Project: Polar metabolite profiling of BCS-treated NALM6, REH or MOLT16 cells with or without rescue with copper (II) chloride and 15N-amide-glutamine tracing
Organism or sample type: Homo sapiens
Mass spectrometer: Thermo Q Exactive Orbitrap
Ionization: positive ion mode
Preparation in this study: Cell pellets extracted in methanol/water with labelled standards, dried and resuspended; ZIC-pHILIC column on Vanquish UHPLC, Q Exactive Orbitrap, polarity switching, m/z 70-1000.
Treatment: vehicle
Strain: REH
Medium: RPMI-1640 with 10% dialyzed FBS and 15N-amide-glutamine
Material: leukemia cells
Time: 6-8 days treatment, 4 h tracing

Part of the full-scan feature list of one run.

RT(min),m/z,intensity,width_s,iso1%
10.64,347.058,2.3e5,24,-
10.64,283.018,1.9e5,16,-
10.64,130.159,1.0e5,27,-
10.64,129.103,8.2e4,6,-
10.66,335.072,5.9e5,13,-
10.66,243.026,1.7e5,16,-
10.66,357.054,1.3e5,12,-
10.66,102.128,1.2e5,439,-
10.69,339.102,9.2e5,57,-
10.69,248.087,2.1e5,18,-
10.69,390.102,2.1e5,44,-
10.69,345.055,1.4e5,22,-
10.69,342.102,1.3e5,30,-
10.69,206.114,1.1e5,19,-
10.71,626.116,2.4e5,18,-
10.71,317.047,1.1e5,22,-
10.71,141.139,7.7e4,19,-
10.74,95.061,5.5e5,43,-
10.74,295.076,3.4e5,15,-
10.74,245.056,1.9e5,12,-
10.74,507.103,1.7e5,18,-
10.74,146.165,1.4e5,30,-
10.74,134.027,1.3e5,13,-
10.74,88.022,9.5e4,30,-
10.74,220.093,9.0e4,16,-
10.74,198.040,8.1e4,15,-
10.76,602.956,1.2e5,19,-
10.76,320.079,1.0e5,13,-
10.79,598.000,8.5e5,28,26
10.79,280.065,3.5e5,19,-
10.79,394.096,1.9e5,44,-
10.79,265.111,1.2e5,44,-
10.81,230.027,7.0e5,43,-
10.81,306.081,5.1e5,35,-
10.81,394.077,1.2e5,94,-
10.81,294.100,1.0e5,13,-
10.81,158.165,9.9e4,21,-
10.81,154.098,9.0e4,34,-
10.81,246.001,8.5e4,22,-
10.81,181.098,8.0e4,15,-
10.84,289.066,2.6e5,28,-
10.84,112.087,2.5e5,44,-
10.84,444.379,1.5e5,175,-
10.84,392.128,1.4e5,16,-
10.84,150.998,1.4e5,13,-
10.84,279.081,1.3e5,32,-
10.84,250.055,1.2e5,34,-
10.84,330.064,1.2e5,13,-
10.84,472.129,1.1e5,40,-
10.86,385.026,3.0e5,13,-
10.86,430.108,3.0e5,24,20
10.86,391.035,1.1e5,9,-
10.86,166.065,1.0e5,35,-
10.86,325.063,8.3e4,13,-
10.86,387.102,7.9e4,18,-
10.89,360.054,2.6e5,41,-
10.89,342.042,2.0e5,35,-
10.89,299.036,1.3e5,10,-
10.89,517.130,9.9e4,22,-
10.91,104.107,5.1e5,49,-
10.91,362.068,4.9e5,12,-
10.91,205.082,2.1e5,18,-
10.91,277.054,1.8e5,15,-
10.91,346.075,1.7e5,32,-
10.91,161.056,1.4e5,22,-
10.91,322.112,1.4e5,15,-
10.91,464.234,1.1e5,9,-
10.91,358.075,8.6e4,22,-
10.94,484.129,6.7e5,18,20
10.94,313.028,2.0e5,12,-
10.94,512.161,1.0e5,9,-
10.94,358.123,9.1e4,19,-
10.94,75.100,7.7e4,37,-
10.96,273.036,7.1e5,15,-
10.96,318.080,5.6e5,18,-
10.96,385.086,2.7e5,15,-
10.96,721.503,1.4e5,134,-
10.96,461.358,1.0e5,184,-
10.98,389.079,4.7e5,16,-
10.98,318.092,3.9e5,18,-
10.98,288.082,1.5e5,18,-
10.98,467.100,1.4e5,16,-
10.98,385.037,1.4e5,13,-
10.98,333.093,1.2e5,29,-
10.98,302.242,1.1e5,25,-
10.98,476.115,8.8e4,18,-
10.98,449.090,8.4e4,13,-
11.01,448.120,3.4e5,62,-
11.01,200.184,8.5e4,30,-
11.03,138.056,9.6e5,6,-
11.03,349.086,9.4e5,22,14
11.03,331.076,6.9e5,31,23
11.03,229.045,2.8e5,12,-
11.03,424.108,2.4e5,26,-
11.03,214.091,2.3e5,175,-
11.03,259.055,2.2e5,13,-
11.03,403.097,1.5e5,54,-
11.03,335.059,1.1e5,23,-
11.03,216.050,9.4e4,19,-
11.06,366.101,6.6e5,16,-
11.06,232.081,6.4e5,23,-
11.06,239.066,5.2e5,19,-
11.06,338.071,4.6e5,46,-
11.06,282.081,3.5e5,19,-
11.06,376.097,2.7e5,15,-
11.06,590.040,2.6e5,20,-
11.06,746.096,2.1e5,15,-
11.06,286.055,1.9e5,28,-
11.06,336.103,1.5e5,31,-
11.06,629.941,1.5e5,20,-
11.06,551.954,1.5e5,18,-
11.06,322.095,1.5e5,21,-
11.06,436.119,1.1e5,18,-
11.06,411.124,1.1e5,13,-
11.06,190.050,1.1e5,497,-
11.06,199.145,1.1e5,496,-
11.06,181.061,9.8e4,31,-
11.06,184.082,9.6e4,12,-
11.06,175.072,8.3e4,9,-
11.06,309.100,8.1e4,15,-
11.08,274.055,3.6e5,23,-
11.08,547.001,2.0e5,16,-
11.08,165.051,2.0e5,20,-
11.08,627.946,1.8e5,19,-
11.08,553.946,1.5e5,16,-
11.08,163.133,1.4e5,539,-
11.08,97.991,1.2e5,25,-
11.08,338.341,9.5e4,20,-
11.08,259.044,8.2e4,10,-
11.11,405.008,8.3e5,16,-
11.11,589.009,6.2e5,15,26
11.11,533.965,5.7e5,16,-
11.11,275.039,3.4e5,18,-
11.11,292.065,2.5e5,28,-
11.11,97.029,2.3e5,15,-
11.11,370.096,2.1e5,43,-
11.11,454.997,1.3e5,13,-
11.11,302.049,1.2e5,34,-
11.11,216.018,1.2e5,10,-
11.11,328.076,1.1e5,28,-
11.11,81.999,1.1e5,7,-
11.11,525.030,9.6e4,7,-
11.11,450.135,9.4e4,9,-
11.11,146.981,9.2e4,243,-
11.11,521.125,8.4e4,26,-
11.13,423.032,7.9e5,15,12
11.13,584.088,6.4e5,16,-
11.13,236.124,3.9e5,18,-
11.13,310.076,3.3e5,68,-
11.13,422.035,3.1e5,18,-
11.13,180.051,3.0e5,13,-
11.13,222.061,2.5e5,20,-
11.13,252.071,2.3e5,20,-
11.13,759.969,2.1e5,23,48
11.13,548.995,1.9e5,16,-
11.13,348.091,1.7e5,28,-
11.13,200.041,1.7e5,16,-
11.13,314.069,1.7e5,18,-
11.13,568.058,1.6e5,16,-
11.13,305.049,1.5e5,25,-
11.13,137.059,1.4e5,31,-
11.13,97.027,1.3e5,19,-
11.13,287.039,1.3e5,19,-
11.13,753.965,1.2e5,18,-
11.13,755.959,1.2e5,12,-
11.13,219.057,1.1e5,21,-
11.13,82.220,9.2e4,7,-
11.13,396.112,8.8e4,26,-
11.13,394.096,8.1e4,16,-
11.13,153.066,7.7e4,31,-
11.16,246.985,5.1e5,44,-
11.16,314.107,4.8e5,21,-
11.16,428.035,3.8e5,25,-
11.16,348.069,3.6e5,21,-
11.16,430.029,3.5e5,23,-
11.16,574.990,3.5e5,16,-
11.16,479.114,2.7e5,28,-
11.16,461.104,2.2e5,13,-
11.16,139.018,2.1e5,26,-
11.16,376.086,1.5e5,37,-
11.16,213.160,1.5e5,500,-
11.16,254.087,1.4e5,25,-
11.16,380.081,1.2e5,62,-
11.16,463.119,1.0e5,13,-
11.16,193.054,8.9e4,16,-
11.16,178.123,8.4e4,66,-
11.16,180.045,8.1e4,22,-
11.16,151.097,8.0e4,488,-
11.16,335.080,7.9e4,9,-
11.16,396.093,7.6e4,12,-
11.18,352.086,6.1e5,76,-
11.18,422.092,2.0e5,52,-
11.18,191.019,1.6e5,12,-
11.18,194.118,1.2e5,497,-
11.18,279.070,9.6e4,15,-
11.18,281.098,9.2e4,37,-
11.18,241.067,8.8e4,10,-
11.18,304.084,7.8e4,12,-
11.18,419.093,7.5e4,20,-
11.20,268.066,1.6e5,15,-
